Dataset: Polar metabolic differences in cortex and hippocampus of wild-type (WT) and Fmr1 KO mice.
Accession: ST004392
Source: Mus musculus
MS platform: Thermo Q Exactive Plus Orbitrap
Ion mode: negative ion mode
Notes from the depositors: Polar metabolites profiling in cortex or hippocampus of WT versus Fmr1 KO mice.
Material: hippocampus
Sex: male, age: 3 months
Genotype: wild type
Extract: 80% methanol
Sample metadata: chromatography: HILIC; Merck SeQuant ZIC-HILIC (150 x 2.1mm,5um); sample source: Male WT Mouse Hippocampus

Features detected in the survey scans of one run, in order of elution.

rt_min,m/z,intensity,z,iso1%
8.81,551.037,4.1e4,-,-
8.81,306.110,4.1e4,-,-
8.83,106.040,2.6e5,-,-
8.83,329.112,2.0e5,-,-
8.83,130.054,1.8e5,-,-
8.83,186.025,1.6e5,-,-
8.83,159.066,1.3e5,-,-
8.83,95.960,1.2e5,-,-
8.83,315.069,1.0e5,-,-
8.83,390.081,9.0e4,-,-
8.83,146.024,8.9e4,-,-
8.83,228.064,7.9e4,-,-
8.83,344.080,7.1e4,-,-
8.83,664.191,6.4e4,-,-
8.83,480.183,5.3e4,-,-
8.85,109.039,2.6e5,-,-
8.85,328.059,2.2e5,-,-
8.85,315.081,2.1e5,-,-
8.85,122.984,1.9e5,-,-
8.85,168.042,1.5e5,-,-
8.85,126.030,1.5e5,-,-
8.85,532.155,7.1e4,-,-
8.85,389.097,5.2e4,-,-
8.88,131.047,1.7e5,-,-
8.88,216.052,1.4e5,-,-
8.88,98.023,1.4e5,-,-
8.88,307.114,1.0e5,-,-
8.88,270.216,5.6e4,-,-
8.88,465.112,5.3e4,-,-
8.88,343.064,9.3e4,-,-
8.90,96.992,3.0e5,-,-
8.90,343.076,2.9e5,-,-
8.90,70.028,2.7e5,-,-
8.90,166.028,1.4e5,-,-
8.90,96.008,1.1e5,-,-
8.90,397.115,8.0e4,-,-
8.90,529.120,5.1e4,-,-
8.90,411.078,3.9e4,1,42
8.90,572.162,3.7e4,-,-
8.92,371.071,2.8e5,1,17
8.92,145.988,1.8e5,-,-
8.92,357.107,1.5e5,1,9
8.92,278.529,9.0e4,-,-
8.92,286.061,8.8e4,-,-
8.92,228.064,7.7e4,-,-
8.92,386.063,7.0e4,-,-
8.92,468.129,6.7e4,-,-
8.92,235.170,6.4e4,-,-
8.92,413.081,5.6e4,-,-
8.92,291.084,5.5e4,-,-
8.92,317.285,5.3e4,-,-
8.92,663.151,5.0e4,-,-
8.93,290.968,8.0e4,-,-
8.93,331.046,3.3e4,-,-
8.95,157.032,3.0e5,-,-
8.95,97.149,1.2e5,-,-
8.95,72.008,1.2e5,-,-
8.95,294.052,7.6e4,-,-
8.95,537.099,6.9e4,-,-
8.95,267.233,6.0e4,-,-
8.95,454.172,4.6e4,-,-
8.95,612.116,4.3e4,-,-
8.95,478.090,2.1e5,1,34
8.95,343.091,9.3e4,1,17
8.95,580.047,4.3e4,-,-
8.97,196.022,3.3e5,-,-
8.97,131.081,3.2e5,-,-
8.97,301.065,2.2e5,1,9
8.97,142.050,1.4e5,-,-
8.97,336.998,9.7e4,-,-
8.97,354.027,7.3e4,-,-
8.97,305.045,6.7e4,-,-
8.97,238.127,6.4e4,-,-
8.97,354.072,5.9e4,-,-
8.97,315.096,5.5e4,-,-
8.97,387.045,5.3e4,-,-
8.97,371.059,5.1e4,-,-
8.97,362.999,5.0e4,-,-
8.97,533.157,4.4e4,-,-
8.99,174.007,1.8e5,-,-
8.99,404.060,1.2e5,-,-
8.99,240.112,7.9e4,-,-
8.99,687.108,4.7e4,-,-
8.99,414.097,4.4e4,-,-
9.02,634.153,2.0e5,1,26
9.02,329.060,1.9e5,-,-
9.02,536.096,1.6e5,-,-
9.02,504.078,1.3e5,-,-
9.02,146.102,1.2e5,-,-
9.02,96.008,6.7e4,-,-
9.02,368.037,6.3e4,-,-
9.02,329.048,4.3e4,-,-
9.02,424.972,3.5e4,-,-
9.02,595.043,4.3e4,-,-
9.04,174.057,2.7e5,-,-
9.04,132.024,2.3e5,-,-
9.04,334.126,1.8e5,-,-
9.04,662.149,1.6e5,-,-
9.04,157.086,1.6e5,-,-
9.04,335.003,1.3e5,-,-
9.04,337.077,6.7e4,-,-
9.04,272.054,5.8e4,-,-
9.04,278.528,4.2e4,-,-
9.04,448.993,3.8e4,-,-
9.05,426.046,7.1e4,-,-
9.05,623.053,4.8e4,-,-
9.05,581.028,3.8e4,-,-
9.06,343.020,2.2e5,-,-
9.06,174.068,1.5e5,-,-
9.06,247.039,1.1e5,-,-
9.06,231.016,8.0e4,-,-
9.06,97.149,7.9e4,-,-
9.06,853.052,7.5e4,-,-
9.06,132.078,6.7e4,-,-
9.06,659.115,4.2e4,-,-
9.06,283.191,4.0e4,-,-
9.06,252.018,3.9e4,-,-
9.06,405.044,3.6e4,-,-
9.06,300.040,3.2e4,-,-
9.06,285.271,3.2e4,-,-
9.07,459.031,7.5e4,-,-
9.07,536.139,5.5e4,-,-
9.09,504.000,1.4e5,1,19
9.09,630.112,7.4e4,-,-
9.09,326.961,5.5e4,-,-
9.09,290.088,5.3e4,-,-
9.09,220.178,4.0e4,-,-
9.09,290.099,3.4e4,-,-
9.09,282.038,3.2e4,-,-
9.09,447.991,1.3e5,-,-
9.09,466.002,7.0e4,1,34
9.09,498.077,6.5e4,-,-
9.09,656.042,4.0e4,-,-
9.09,581.125,3.5e4,-,-
9.11,186.040,2.5e5,-,-
9.11,275.042,2.0e5,-,-
9.11,401.025,1.8e5,1,10
9.11,224.023,1.7e5,-,-
9.11,174.087,1.4e5,-,-
9.11,212.962,1.1e5,-,-
9.11,564.133,9.5e4,-,-
9.11,609.084,9.2e4,-,-
9.11,322.983,6.3e4,-,-
9.11,77.968,6.2e4,-,-
9.11,462.102,5.8e4,-,-
9.11,287.037,5.5e4,-,-
9.11,408.011,3.7e4,-,-
9.11,236.077,3.5e4,-,-
9.11,554.051,3.5e4,1,23
9.11,447.057,3.4e4,-,-
9.11,254.034,3.1e4,-,-
9.12,620.138,2.5e5,1,22
9.12,448.004,7.6e4,-,-
9.12,684.051,6.0e4,-,-
9.14,495.043,3.4e5,-,-
9.14,287.050,2.1e5,-,-
9.14,320.987,1.7e5,-,-
9.14,205.960,1.5e5,-,-
9.14,133.026,1.3e5,-,-
9.14,248.984,1.2e5,-,-
9.14,127.050,8.4e4,-,-
9.14,247.049,6.8e4,-,-
9.14,416.027,6.3e4,-,-
9.14,220.146,6.0e4,-,-
9.14,306.989,6.0e4,-,-
9.14,138.979,5.9e4,-,-
9.14,489.105,5.3e4,-,-
9.14,382.961,3.3e4,-,-
9.14,230.015,2.1e5,-,-
9.14,304.044,1.3e5,-,-
9.14,425.983,3.4e4,-,-
9.16,503.058,2.2e5,1,15
9.16,174.016,2.2e5,-,-
9.16,553.048,1.8e5,-,-
9.16,174.064,1.4e5,-,-
9.16,83.024,1.2e5,-,-
9.16,80.964,9.1e4,-,-
9.16,132.014,8.0e4,-,-
9.16,270.968,6.9e4,-,-
9.16,171.066,5.7e4,-,-
9.16,154.086,5.6e4,-,-
9.16,123.055,4.8e4,-,-
9.16,370.054,4.4e4,-,-
9.16,169.985,4.3e4,-,-
9.16,241.011,3.4e4,-,-
9.16,313.044,3.1e4,-,-
9.16,496.046,5.4e4,-,-
9.16,581.044,3.6e4,-,-
9.18,154.011,3.1e5,-,-
9.18,132.034,2.0e5,-,-
9.18,132.024,1.8e5,-,-
9.18,580.122,1.5e5,-,-
9.18,449.070,7.5e4,-,-
9.18,187.987,6.2e4,-,-
9.18,132.078,5.9e4,-,-
9.18,750.058,5.6e4,-,-
9.18,446.055,4.9e4,-,-
9.18,308.099,4.2e4,-,-
9.18,268.086,3.5e4,-,-
9.18,458.977,3.4e4,-,-
